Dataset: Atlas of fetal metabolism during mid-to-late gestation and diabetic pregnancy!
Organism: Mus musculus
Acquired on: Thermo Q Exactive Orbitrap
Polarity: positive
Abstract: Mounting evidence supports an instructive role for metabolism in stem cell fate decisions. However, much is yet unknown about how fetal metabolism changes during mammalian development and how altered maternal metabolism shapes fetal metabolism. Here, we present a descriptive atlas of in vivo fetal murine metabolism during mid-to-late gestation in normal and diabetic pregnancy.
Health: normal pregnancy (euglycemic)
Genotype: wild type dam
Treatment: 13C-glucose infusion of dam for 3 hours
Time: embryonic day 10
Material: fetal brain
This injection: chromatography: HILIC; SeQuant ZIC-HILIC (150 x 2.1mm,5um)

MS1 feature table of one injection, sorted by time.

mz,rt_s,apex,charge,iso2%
142.1226,249,1.3e4,-,-
154.0498,249,1.2e4,-,-
270.1541,252,9.1e4,-,-
252.1245,252,7.8e4,-,-
166.0650,252,7.6e4,-,-
174.0759,252,4.6e4,-,-
302.1592,252,4.6e4,-,-
298.1666,252,3.9e4,-,-
101.0601,252,3.8e4,-,-
88.0539,252,3.5e4,-,-
281.1398,252,3.1e4,-,-
150.0761,252,2.7e4,-,-
137.0383,252,2.3e4,-,-
406.1323,252,1.9e4,-,-
317.1534,252,1.1e4,-,-
119.0704,256,1.5e5,-,-
159.0626,256,7.5e4,-,-
212.0865,256,6.7e4,-,-
573.1728,256,3.9e4,-,-
88.0978,256,3.5e4,-,-
254.1397,256,3.0e4,-,-
329.0835,256,2.2e4,-,-
167.0371,256,2.1e4,-,-
257.0843,256,2.1e4,-,-
251.1280,256,1.8e4,-,-
178.0860,256,1.4e4,-,-
258.0805,259,8.7e4,-,-
129.1024,259,5.1e4,-,-
164.0374,259,4.3e4,-,-
255.1343,259,2.6e4,-,-
212.0746,259,2.6e4,-,-
365.0951,259,2.5e4,-,-
361.1384,259,1.9e4,-,-
137.0457,262,1.7e5,-,-
262.1644,262,1.7e5,1,-
212.0852,262,9.5e4,-,-
268.1749,262,9.2e4,-,-
158.0811,262,7.4e4,-,-
212.1031,262,6.9e4,-,-
148.0966,262,6.9e4,-,-
